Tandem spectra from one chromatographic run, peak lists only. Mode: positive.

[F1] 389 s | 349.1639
105.0701 (13), 107.0859 (16), 109.0648 (13), 119.0856 (15), 133.1012 (14), 157.1009 (19), 171.1167 (18), 197.1322 (14), 203.1064 (13), 229.1222 (13), 243.1371 (19), 257.1526 (20), 269.1534 (13), 285.1483 (27), 303.1586 (24), 313.1423 (13), 315.1575 (15), 331.1545 (27), 331.1858 (23), 332.1539 (17), 333.1702 (24), 349.1626 (100)

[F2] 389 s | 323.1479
107.0855 (34), 121.1008 (30), 133.1016 (38), 145.1013 (35), 157.1014 (27), 159.1168 (36), 171.1166 (29), 173.1330 (31), 203.1065 (40), 213.1279 (28), 231.1384 (36), 243.1378 (27), 259.1331 (43), 261.1489 (28), 277.1433 (40), 287.1639 (31), 289.1432 (33), 292.1182 (28), 305.1375 (42), 305.1690 (42), 307.1531 (50), 323.1470 (100)

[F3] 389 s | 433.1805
93.0698 (13), 107.0855 (19), 109.0649 (19), 119.0855 (17), 121.1012 (14), 123.0805 (8), 133.1006 (12), 145.1012 (8), 147.0806 (8), 157.1013 (8), 159.1171 (8), 161.0961 (8), 171.1165 (8), 173.0960 (9), 199.1113 (8), 369.1696 (8), 371.1857 (13), 381.1668 (8), 401.1573 (8), 415.1761 (17), 417.1909 (15), 433.1797 (100)

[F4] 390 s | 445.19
81.0704 (87), 83.0493 (48), 91.0539 (45), 95.0490 (53), 95.0855 (87), 107.0855 (100), 109.0650 (89), 119.0858 (56), 121.1008 (100), 123.0799 (51), 133.1009 (48), 135.0804 (47), 137.0593 (44), 145.1011 (88), 149.0960 (53), 157.1012 (51), 159.0804 (92), 159.1165 (51), 165.0910 (46), 187.1117 (46), 405.1920 (52), 427.1778 (45)

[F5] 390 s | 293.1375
93.0699 (16), 107.0854 (16), 119.0861 (21), 121.1012 (22), 123.0803 (15), 131.0854 (14), 145.1013 (17), 157.1014 (15), 159.1168 (22), 171.1168 (16), 173.0965 (18), 173.1325 (17), 187.1115 (15), 201.1275 (17), 205.1227 (14), 219.1379 (15), 229.1221 (21), 247.1329 (23), 275.1288 (24), 275.1637 (19), 277.1415 (21), 293.1361 (100)

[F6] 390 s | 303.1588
91.0545 (13), 93.0699 (13), 95.0857 (8), 107.0856 (14), 109.0648 (15), 119.0855 (13), 133.1008 (14), 143.0856 (15), 145.1013 (22), 159.1167 (17), 171.1166 (13), 183.1169 (18), 187.1118 (8), 194.9405 (17), 197.1326 (17), 211.1490 (13), 225.1278 (14), 239.1426 (16), 243.1377 (13), 257.1537 (22), 285.1483 (29), 303.1575 (100)

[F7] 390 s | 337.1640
95.0855 (18), 107.0856 (29), 119.0856 (19), 121.1014 (24), 133.1014 (18), 135.0803 (17), 145.1010 (21), 157.1014 (17), 159.1171 (18), 213.1273 (18), 231.1374 (20), 245.1543 (22), 257.1536 (27), 273.1484 (35), 291.1581 (28), 301.1427 (29), 303.1588 (29), 315.1161 (19), 319.1538 (36), 321.1325 (19), 321.1693 (33), 337.1627 (100)

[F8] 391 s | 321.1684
97.0648 (13), 117.1023 (13), 119.0856 (14), 133.1012 (14), 145.1008 (20), 147.1169 (13), 157.1005 (15), 159.1169 (13), 161.0965 (13), 171.1168 (17), 173.0964 (13), 175.1122 (14), 187.1114 (14), 197.1324 (14), 243.1375 (13), 257.1534 (26), 261.1483 (13), 275.1633 (23), 285.1479 (19), 303.1580 (38), 304.1597 (18), 321.1679 (100)

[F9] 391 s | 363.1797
107.0855 (11), 119.0856 (12), 145.1011 (15), 157.1011 (17), 161.0959 (12), 171.1168 (13), 257.1544 (16), 271.1688 (12), 286.1787 (15), 299.1274 (12), 299.1634 (18), 301.1435 (12), 317.1745 (18), 327.1585 (20), 329.1385 (13), 329.1724 (14), 345.1696 (31), 346.1658 (17), 346.2070 (19), 347.1486 (20), 347.1860 (12), 363.1790 (100)

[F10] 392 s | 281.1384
107.0855 (43), 119.0856 (44), 121.1011 (41), 133.1011 (46), 135.0805 (37), 157.1013 (39), 159.1173 (33), 161.0961 (33), 161.1324 (35), 189.1275 (34), 203.1066 (34), 205.1226 (33), 217.1220 (53), 219.1379 (32), 235.1320 (59), 236.1647 (38), 247.1328 (100), 263.1266 (48), 263.1638 (34), 264.1612 (33), 265.1434 (70), 281.1408 (92)

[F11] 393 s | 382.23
107.0856 (45), 121.1013 (40), 133.1014 (44), 145.1012 (40), 157.1013 (40), 161.0960 (42), 217.1228 (39), 241.1225 (39), 255.1374 (42), 259.1324 (46), 273.1484 (57), 287.1268 (39), 301.1428 (87), 301.1790 (50), 305.1375 (50), 319.1534 (85), 329.1373 (43), 329.1735 (58), 347.1522 (80), 347.1848 (100), 365.1572 (90), 365.1964 (44)

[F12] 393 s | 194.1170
79.0543 (1), 81.0700 (2), 93.0702 (2), 95.0491 (1), 99.0440 (2), 107.0491 (4), 107.0855 (3), 121.0650 (1), 121.1012 (4), 133.1012 (1), 135.0440 (55), 135.0803 (3), 135.1168 (6), 136.0476 (6), 137.0959 (2), 149.0963 (3), 149.1327 (2), 153.0912 (1), 159.1167 (1), 177.0910 (1), 177.1278 (2), 194.1175 (100)

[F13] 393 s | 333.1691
95.0492 (11), 105.0699 (14), 107.0854 (17), 109.1014 (26), 119.0853 (14), 121.1011 (14), 133.1010 (15), 145.1013 (19), 149.0960 (11), 157.1015 (15), 159.1170 (13), 161.0965 (11), 173.0961 (11), 227.1432 (11), 255.1371 (12), 269.1533 (23), 273.1481 (12), 287.1639 (22), 297.1476 (11), 315.1584 (32), 316.1595 (15), 333.1680 (100)

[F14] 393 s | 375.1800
81.0700 (8), 95.0856 (9), 105.0697 (7), 107.0858 (8), 123.0803 (10), 133.1010 (8), 157.1012 (9), 159.1168 (10), 173.0967 (8), 257.1543 (8), 283.1681 (9), 297.1461 (8), 311.1628 (14), 315.1588 (8), 329.1745 (9), 335.1458 (9), 339.1595 (10), 343.0721 (10), 357.1317 (11), 357.1711 (13), 358.1678 (10), 375.1785 (100)

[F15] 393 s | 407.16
95.0492 (19), 95.0857 (19), 105.0699 (20), 119.0851 (26), 133.1011 (21), 145.1012 (19), 157.1014 (18), 159.1173 (23), 171.1167 (21), 173.0961 (20), 177.0907 (19), 327.1579 (37), 343.1539 (21), 343.1919 (19), 345.1691 (33), 371.1859 (21), 373.1627 (38), 389.1537 (33), 389.1971 (23), 390.1957 (20), 391.1780 (26), 407.1593 (100)

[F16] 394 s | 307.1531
95.0856 (16), 107.0855 (14), 109.0649 (15), 119.0856 (15), 121.1013 (15), 133.1013 (15), 143.0857 (17), 145.1013 (20), 151.0750 (18), 157.1012 (15), 159.1171 (20), 161.0963 (14), 171.1165 (14), 187.1478 (14), 201.1269 (18), 243.1376 (23), 261.1477 (17), 271.1694 (17), 289.1434 (24), 289.1793 (23), 290.2114 (28), 307.1522 (100)

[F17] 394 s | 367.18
95.0492 (38), 109.0648 (46), 119.0857 (44), 145.1010 (40), 159.1167 (45), 187.1476 (41), 203.1066 (44), 243.1384 (43), 257.1531 (46), 287.1632 (69), 303.1584 (48), 305.1376 (40), 305.1735 (68), 315.1577 (57), 321.1692 (43), 331.1519 (48), 333.1318 (50), 333.1694 (100), 349.1633 (43), 351.1423 (54), 351.1804 (92), 367.1779 (75)

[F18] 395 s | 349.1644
107.0854 (15), 119.0852 (14), 145.1011 (15), 157.1016 (20), 159.1169 (15), 161.0958 (14), 171.1171 (18), 185.1319 (13), 197.1320 (12), 215.1066 (13), 239.1431 (13), 243.1369 (15), 257.1535 (18), 269.1530 (17), 285.1479 (24), 303.1583 (20), 313.1424 (20), 331.1530 (33), 331.1905 (15), 332.1867 (14), 333.1692 (23), 349.1625 (100)

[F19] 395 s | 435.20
81.0700 (22), 93.0699 (23), 95.0491 (24), 95.0855 (27), 105.0701 (28), 107.0854 (33), 119.0856 (24), 123.0803 (35), 149.0234 (29), 173.0959 (22), 185.0969 (25), 243.1375 (22), 311.1634 (24), 355.1520 (24), 355.1922 (32), 373.1647 (26), 383.1849 (26), 399.1801 (27), 401.1583 (27), 417.1921 (39), 419.1682 (34), 435.2022 (100)

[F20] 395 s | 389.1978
81.0701 (10), 93.0699 (11), 107.0855 (11), 109.0648 (12), 119.0857 (11), 135.0806 (9), 145.1012 (10), 147.0805 (6), 149.0960 (10), 159.1174 (10), 173.0954 (12), 307.1665 (6), 311.1632 (6), 325.1429 (11), 325.1806 (10), 327.1578 (11), 349.1627 (12), 353.1753 (10), 371.1474 (9), 371.1855 (13), 372.1871 (9), 389.1945 (100)

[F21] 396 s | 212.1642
79.0545 (21), 81.0701 (65), 83.0856 (38), 88.0759 (15), 88.9528 (18), 93.0700 (73), 95.0856 (29), 97.0648 (28), 107.0856 (39), 109.1013 (17), 111.0804 (24), 121.1013 (31), 131.0854 (17), 135.1168 (28), 149.1326 (91), 150.1361 (18), 159.1169 (40), 166.1591 (73), 167.1427 (20), 177.1273 (27), 195.1389 (24), 212.1646 (100)

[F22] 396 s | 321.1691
81.0699 (11), 107.0854 (13), 119.0852 (12), 133.1011 (18), 135.0803 (10), 143.0854 (12), 145.1013 (14), 157.1013 (14), 159.1168 (13), 161.0960 (13), 171.1173 (15), 201.1275 (11), 215.1434 (12), 229.1591 (11), 243.1379 (16), 257.1536 (22), 261.1482 (11), 275.1631 (22), 285.1479 (17), 303.1584 (30), 304.1588 (17), 321.1679 (100)

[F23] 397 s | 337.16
119.0857 (22), 133.1014 (22), 145.1009 (20), 157.1010 (21), 171.1171 (20), 173.1322 (23), 185.1337 (27), 213.1273 (22), 231.1389 (24), 245.1541 (22), 255.1380 (19), 257.1523 (22), 273.1481 (31), 275.1635 (19), 291.1590 (29), 301.1426 (24), 303.1589 (33), 315.1165 (26), 319.1529 (36), 320.1546 (19), 321.1691 (38), 337.1626 (100)

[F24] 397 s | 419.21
83.0492 (8), 107.0856 (18), 109.0652 (16), 119.0856 (17), 123.0802 (7), 131.0857 (8), 133.1014 (14), 157.1015 (8), 161.0959 (8), 169.1014 (13), 173.0961 (13), 183.1164 (7), 203.1067 (14), 295.1317 (12), 295.1675 (13), 311.1642 (7), 355.1538 (7), 355.1918 (13), 357.1689 (16), 401.1572 (17), 403.1761 (21), 419.2136 (100)

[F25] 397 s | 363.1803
107.0856 (16), 119.0855 (14), 145.1012 (15), 159.1170 (14), 197.1329 (13), 199.1117 (13), 215.1069 (14), 239.1424 (14), 257.1534 (17), 271.1693 (14), 281.1530 (14), 299.1641 (15), 301.1419 (15), 303.1584 (15), 317.1747 (14), 327.1598 (13), 329.1373 (19), 329.1743 (15), 345.1701 (29), 347.1487 (25), 347.1868 (15), 363.1788 (100)

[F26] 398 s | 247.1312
124.0870 (100), 125.0903 (8), 131.0854 (3), 145.1014 (4), 148.0865 (3), 159.1169 (5), 165.1135 (3), 173.0959 (3), 187.1116 (5), 189.1128 (3), 201.1275 (5), 229.0863 (5), 229.1223 (4), 247.1308 (78)

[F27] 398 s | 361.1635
83.0494 (9), 95.0855 (8), 107.0856 (8), 119.0855 (7), 123.0806 (7), 145.1011 (7), 159.1169 (7), 173.0960 (8), 199.1118 (8), 227.1432 (10), 269.1526 (8), 297.1479 (10), 297.1841 (7), 315.1599 (14), 321.1310 (7), 325.1436 (10), 343.1538 (21), 343.1913 (10), 344.1544 (9), 344.1890 (7), 345.1703 (10), 361.1629 (100)

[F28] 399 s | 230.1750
81.0702 (9), 83.0856 (9), 93.0701 (8), 95.0856 (4), 97.0650 (4), 107.0855 (6), 109.1013 (4), 111.0806 (4), 121.1013 (5), 149.1325 (23), 150.1355 (3), 159.1169 (5), 166.1591 (28), 167.1432 (8), 167.1620 (4), 177.1272 (3), 184.1696 (6), 194.1539 (5), 195.1383 (5), 212.1645 (100), 213.1484 (2), 213.1676 (18)

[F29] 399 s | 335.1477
119.0851 (19), 145.1016 (18), 147.0806 (16), 149.0961 (16), 157.1017 (18), 159.1169 (19), 171.1170 (16), 185.1326 (16), 215.1063 (16), 235.0903 (16), 243.1378 (22), 271.1320 (22), 271.1674 (19), 289.1436 (18), 299.1278 (16), 299.1639 (18), 301.1427 (20), 317.1367 (26), 317.1747 (32), 318.1737 (22), 319.1542 (20), 335.1460 (100)

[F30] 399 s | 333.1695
81.0701 (11), 105.0699 (11), 109.1012 (10), 119.0857 (13), 123.0806 (11), 145.1014 (17), 157.1016 (12), 159.1170 (14), 171.1170 (11), 185.1330 (10), 213.1275 (12), 227.1435 (11), 241.1593 (11), 255.1368 (11), 269.1533 (21), 271.1689 (10), 273.1481 (14), 287.1629 (21), 297.1474 (10), 315.1584 (27), 316.1580 (14), 333.1683 (100)

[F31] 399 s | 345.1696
81.0702 (5), 93.0698 (4), 95.0490 (5), 107.0854 (5), 109.0648 (3), 119.0855 (5), 121.1011 (5), 133.1010 (3), 135.0802 (2), 145.1011 (5), 147.0810 (4), 149.0961 (3), 157.1007 (5), 159.0805 (3), 171.1161 (4), 191.1066 (2), 281.1541 (4), 299.1634 (6), 305.1349 (4), 327.1578 (9), 328.1556 (4), 345.1676 (100)

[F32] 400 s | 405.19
93.0699 (11), 105.0700 (11), 107.0855 (11), 109.0649 (10), 119.0858 (14), 121.1014 (10), 135.0804 (11), 145.1011 (14), 171.1174 (10), 173.0961 (11), 197.1323 (10), 269.1527 (10), 325.1797 (12), 341.1756 (15), 343.1906 (10), 359.1858 (14), 369.1693 (12), 371.1849 (12), 387.1811 (22), 388.1787 (13), 389.1605 (11), 405.1910 (100)

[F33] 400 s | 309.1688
93.0701 (34), 109.0648 (32), 119.0855 (50), 133.1014 (28), 137.0960 (25), 145.1013 (28), 159.1171 (44), 171.1170 (32), 185.1325 (26), 189.1273 (25), 203.1064 (27), 205.1222 (25), 217.1228 (24), 231.1375 (28), 245.1540 (50), 247.1329 (30), 273.1473 (32), 286.1310 (43), 286.9213 (28), 291.1583 (46), 293.1377 (36), 309.1670 (100)

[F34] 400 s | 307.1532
107.0854 (16), 109.0651 (17), 119.0856 (20), 121.1012 (16), 133.1012 (16), 145.1015 (22), 151.0756 (29), 159.1167 (19), 161.0965 (17), 173.0958 (15), 187.1119 (25), 189.1273 (16), 201.1279 (18), 229.1226 (16), 240.1952 (27), 243.1386 (24), 261.1485 (23), 271.1688 (20), 289.1429 (25), 289.1796 (26), 290.1774 (16), 307.1518 (100)

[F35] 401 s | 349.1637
107.0856 (17), 119.0856 (16), 133.1010 (14), 145.1012 (15), 147.0806 (13), 157.1013 (14), 187.1122 (14), 197.1324 (17), 225.1278 (14), 229.1220 (13), 243.1383 (18), 257.1529 (17), 285.1479 (28), 287.1634 (17), 303.1584 (29), 313.1419 (17), 313.1797 (16), 331.1536 (29), 331.1908 (18), 332.1889 (14), 333.1698 (20), 349.1625 (100)

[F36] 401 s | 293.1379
93.0701 (18), 107.0856 (21), 119.0856 (26), 133.1012 (21), 135.0808 (20), 145.1010 (27), 159.1169 (18), 173.0965 (18), 187.1123 (30), 187.1483 (18), 201.1269 (21), 205.1219 (21), 219.1380 (18), 229.1224 (22), 231.1392 (21), 247.1332 (22), 252.1572 (31), 275.1295 (32), 275.1606 (34), 276.2686 (26), 277.1425 (19), 293.1366 (100)

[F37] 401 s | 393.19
95.0855 (21), 107.0856 (26), 119.0856 (26), 145.1012 (20), 157.1015 (23), 171.1169 (24), 209.1174 (20), 229.1225 (19), 269.1533 (23), 313.1790 (24), 315.1587 (23), 329.1745 (22), 331.1531 (28), 331.1902 (24), 347.1852 (22), 357.1685 (23), 359.1467 (35), 359.1857 (23), 375.1426 (20), 375.1802 (25), 377.1591 (52), 393.1874 (100)

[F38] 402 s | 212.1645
79.0544 (15), 81.0701 (51), 83.0857 (45), 88.0759 (13), 93.0699 (49), 95.0855 (21), 97.0647 (20), 107.0857 (35), 109.1011 (13), 111.0805 (21), 121.1011 (25), 133.1010 (13), 135.1168 (22), 137.0962 (12), 149.1325 (82), 159.1169 (40), 166.1590 (81), 167.1430 (17), 167.1622 (12), 177.1273 (20), 195.1381 (17), 212.1644 (100)

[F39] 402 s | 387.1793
93.0700 (5), 95.0492 (5), 95.0856 (10), 97.0651 (5), 105.0700 (10), 107.0857 (10), 109.0650 (10), 119.0857 (11), 121.1013 (5), 131.0855 (5), 137.0600 (5), 145.1012 (8), 149.0963 (5), 159.1168 (5), 175.1112 (4), 335.1483 (11), 341.1747 (10), 347.1462 (14), 347.1835 (11), 353.1580 (11), 369.2082 (5), 387.1785 (100)

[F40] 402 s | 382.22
95.0855 (44), 105.0699 (44), 107.0855 (54), 109.0649 (50), 119.0856 (52), 121.1011 (54), 123.0806 (44), 133.1013 (51), 203.1066 (45), 231.1382 (43), 273.1485 (53), 301.1425 (58), 301.1791 (55), 319.1538 (87), 319.1910 (49), 329.1376 (62), 329.1698 (65), 347.1521 (100), 347.1834 (98), 365.1563 (98), 365.1962 (44), 382.2248 (90)

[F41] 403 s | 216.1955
81.0701 (40), 83.0857 (67), 93.0699 (18), 95.0855 (25), 97.0648 (23), 97.1012 (45), 107.0855 (42), 109.1011 (14), 111.0805 (25), 121.1011 (30), 123.1173 (10), 125.0960 (22), 135.1169 (9), 139.1116 (9), 157.1014 (9), 163.1482 (100), 164.1517 (19), 171.1168 (8), 181.1587 (56), 182.1626 (9), 198.1853 (25), 216.1960 (9)

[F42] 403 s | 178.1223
88.0217 (1), 91.0543 (15), 93.0698 (1), 105.0336 (4), 105.0697 (2), 107.0854 (1), 119.0492 (47), 119.0858 (2), 120.0525 (5), 128.9506 (1), 133.0652 (1), 133.1011 (3), 137.0960 (1), 151.1118 (1), 161.0958 (2), 178.1226 (100)

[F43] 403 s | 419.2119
81.0700 (20), 83.0494 (18), 93.0701 (18), 95.0493 (11), 105.0699 (19), 107.0853 (16), 109.0648 (19), 119.0851 (27), 123.0805 (17), 133.1010 (21), 145.1008 (22), 157.1015 (21), 164.0705 (20), 173.0970 (18), 267.1386 (20), 355.1907 (21), 357.1698 (17), 385.1643 (18), 401.1952 (21), 402.2002 (18), 403.1739 (19), 419.2137 (100)

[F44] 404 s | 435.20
81.0701 (22), 93.0698 (19), 95.0855 (23), 107.0854 (24), 109.0649 (22), 119.0855 (34), 121.0651 (23), 125.0596 (24), 135.0807 (21), 145.1012 (23), 147.0807 (22), 189.0915 (22), 355.1552 (22), 371.1858 (28), 373.1641 (23), 373.2030 (20), 383.1857 (21), 395.1450 (21), 399.1805 (31), 401.1584 (37), 401.1998 (23), 435.1983 (100)

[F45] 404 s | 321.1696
107.0857 (11), 109.0647 (12), 119.0854 (16), 121.1009 (13), 123.0802 (15), 133.1012 (12), 145.1012 (17), 147.0803 (11), 154.1225 (11), 157.1015 (12), 159.1165 (12), 171.1161 (15), 173.0963 (14), 173.1322 (12), 215.1432 (13), 243.1385 (15), 257.1532 (25), 275.1637 (17), 285.1481 (14), 303.1580 (31), 305.1371 (11), 321.1677 (100)

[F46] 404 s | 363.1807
107.0854 (14), 121.1010 (12), 133.1010 (12), 145.1013 (14), 159.1171 (13), 183.1172 (15), 197.1323 (14), 211.1484 (13), 213.1271 (12), 257.1531 (18), 281.1531 (15), 285.1466 (16), 299.1633 (23), 301.1429 (16), 317.1742 (15), 327.1584 (20), 329.1744 (17), 345.1695 (30), 346.1697 (18), 347.1480 (19), 347.1840 (18), 363.1785 (100)

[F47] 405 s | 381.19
107.0855 (43), 121.1011 (49), 133.1015 (41), 165.0914 (44), 173.0964 (43), 175.1117 (44), 181.0848 (58), 225.1094 (100), 255.1381 (46), 257.1529 (51), 301.1436 (64), 303.1591 (44), 317.1749 (49), 319.1541 (62), 329.1757 (46), 347.1491 (64), 347.1847 (78), 363.1817 (47), 364.1809 (44), 365.1571 (74), 365.1973 (42), 381.1866 (97)

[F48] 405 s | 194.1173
81.0701 (1), 91.0544 (1), 93.0699 (2), 95.0856 (1), 107.0491 (2), 107.0855 (2), 109.1011 (1), 111.0804 (1), 119.0854 (1), 121.1012 (4), 131.0853 (1), 135.0440 (33), 135.0795 (1), 135.1167 (3), 136.0474 (4), 137.0963 (3), 149.0957 (1), 149.1322 (2), 159.1171 (1), 177.0912 (1), 177.1274 (2), 194.1175 (100)

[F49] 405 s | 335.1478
105.0699 (18), 107.0852 (19), 121.1006 (21), 145.1009 (19), 157.1015 (19), 171.1167 (18), 173.0960 (17), 185.1319 (18), 243.1377 (17), 257.1542 (19), 271.1325 (18), 271.1679 (26), 273.1478 (18), 289.1427 (24), 289.1795 (19), 299.1630 (26), 301.1433 (18), 317.1377 (29), 317.1743 (44), 318.1742 (17), 319.1543 (29), 335.1462 (100)

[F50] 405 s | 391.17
81.0701 (3), 93.0700 (3), 107.0855 (3), 119.0856 (3), 121.1013 (3), 145.1013 (4), 149.0234 (100), 150.0266 (9), 157.1014 (3), 159.1163 (4), 167.0338 (9), 171.1161 (3), 173.0963 (3), 327.1582 (3), 329.1741 (4), 345.1692 (4), 355.1912 (4), 357.1695 (3), 373.1635 (6), 374.1637 (3), 375.1798 (4), 391.1714 (26)

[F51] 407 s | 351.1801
107.0855 (23), 109.0650 (25), 119.0859 (24), 121.1015 (25), 133.1012 (25), 157.1012 (27), 159.1170 (24), 173.1322 (22), 245.1530 (27), 269.1530 (23), 271.1690 (31), 287.1631 (34), 289.1429 (26), 289.1789 (28), 305.1735 (24), 315.1581 (28), 317.1381 (28), 317.1751 (32), 333.1690 (36), 335.1482 (47), 335.1854 (30), 351.1778 (100)

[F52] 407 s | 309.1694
81.0702 (29), 95.0856 (33), 105.0700 (31), 109.0646 (27), 109.1015 (29), 119.0856 (27), 133.1008 (29), 137.0965 (55), 145.1010 (34), 157.1015 (26), 159.1169 (30), 161.0962 (37), 175.1120 (35), 203.1434 (29), 211.1320 (53), 217.1226 (35), 245.1535 (32), 247.1322 (28), 291.1587 (46), 292.1606 (35), 293.1385 (31), 309.1674 (100)

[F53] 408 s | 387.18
81.0699 (5), 93.0698 (7), 95.0492 (5), 95.0855 (9), 107.0856 (10), 109.0649 (9), 111.0805 (5), 121.1012 (13), 133.1013 (8), 147.0803 (8), 187.1116 (5), 203.1059 (5), 217.1219 (4), 249.0136 (10), 335.1845 (5), 341.1760 (8), 347.1457 (12), 347.1845 (9), 353.1597 (11), 369.1690 (5), 369.2074 (7), 387.1777 (100)

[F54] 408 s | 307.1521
95.0856 (15), 107.0857 (21), 109.1012 (15), 121.1012 (16), 123.0808 (16), 133.1013 (17), 135.0802 (15), 145.1013 (17), 151.0758 (28), 159.1168 (15), 173.1324 (16), 187.1483 (16), 189.1273 (17), 207.1381 (16), 240.1965 (21), 243.1373 (26), 261.1472 (25), 271.1683 (25), 289.1434 (28), 289.1797 (33), 291.1598 (15), 307.1520 (100)

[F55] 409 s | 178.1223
91.0542 (16), 92.0575 (1), 105.0700 (2), 107.0856 (2), 119.0492 (48), 119.0854 (2), 120.0525 (6), 133.1012 (5), 137.0959 (1), 151.1114 (1), 161.0959 (3), 178.1227 (100)

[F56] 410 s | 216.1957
81.0701 (34), 83.0857 (52), 93.0699 (14), 95.0855 (23), 97.0648 (18), 97.1012 (40), 100.0757 (7), 107.0855 (32), 109.1012 (11), 111.0804 (17), 114.0915 (7), 121.1012 (27), 123.1167 (8), 125.0961 (16), 135.1168 (11), 139.1117 (8), 163.1482 (100), 164.1516 (17), 181.1587 (51), 182.1622 (9), 198.1852 (23), 216.1959 (10)

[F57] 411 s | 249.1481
81.0700 (21), 83.0493 (28), 91.0543 (19), 95.0855 (19), 105.0701 (21), 107.0857 (25), 119.0855 (36), 123.0802 (22), 133.1011 (28), 145.1012 (29), 147.0808 (18), 159.1167 (23), 161.1326 (36), 165.0908 (20), 175.1108 (17), 189.1271 (21), 203.1063 (26), 203.1432 (24), 214.1804 (19), 226.9550 (12), 231.1379 (44), 249.1475 (100)

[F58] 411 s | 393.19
93.0699 (26), 107.0854 (27), 109.0649 (31), 119.0856 (26), 121.1012 (36), 145.1013 (34), 171.1167 (28), 173.0962 (30), 177.0907 (28), 215.1066 (34), 269.1534 (26), 313.1430 (26), 313.1794 (27), 329.1749 (29), 331.1528 (33), 331.1897 (38), 357.1703 (35), 359.1484 (39), 359.1864 (31), 375.1805 (34), 377.1584 (46), 393.1881 (100)

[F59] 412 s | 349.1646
95.0856 (21), 107.0855 (19), 119.0860 (19), 133.1010 (20), 157.1013 (25), 159.1171 (17), 171.1167 (25), 173.1325 (18), 185.1328 (19), 197.1328 (19), 243.1387 (17), 257.1541 (25), 285.1487 (22), 287.1638 (33), 303.1588 (30), 303.1949 (17), 313.1429 (20), 315.1588 (25), 331.1537 (40), 331.1902 (28), 333.1692 (44), 349.1629 (100)

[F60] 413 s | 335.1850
93.0700 (17), 95.0856 (19), 107.0855 (22), 109.0647 (18), 119.0855 (20), 121.1011 (18), 133.1013 (18), 159.1171 (22), 173.0958 (19), 173.1325 (19), 243.1377 (21), 271.1689 (31), 273.1479 (26), 289.1423 (20), 289.1785 (24), 299.1635 (27), 301.1429 (21), 317.1374 (22), 317.1747 (40), 318.1739 (19), 319.1531 (34), 335.1839 (100)

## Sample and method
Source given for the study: environmental samples
Acquired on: Q Exactive
Preparation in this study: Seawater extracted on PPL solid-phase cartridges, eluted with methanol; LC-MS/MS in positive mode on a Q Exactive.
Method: positive mode
Material: seawater dissolved organic matter
Extract: PPL solid-phase extraction
Data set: Marine DOM Hawaii K-Bay Survey
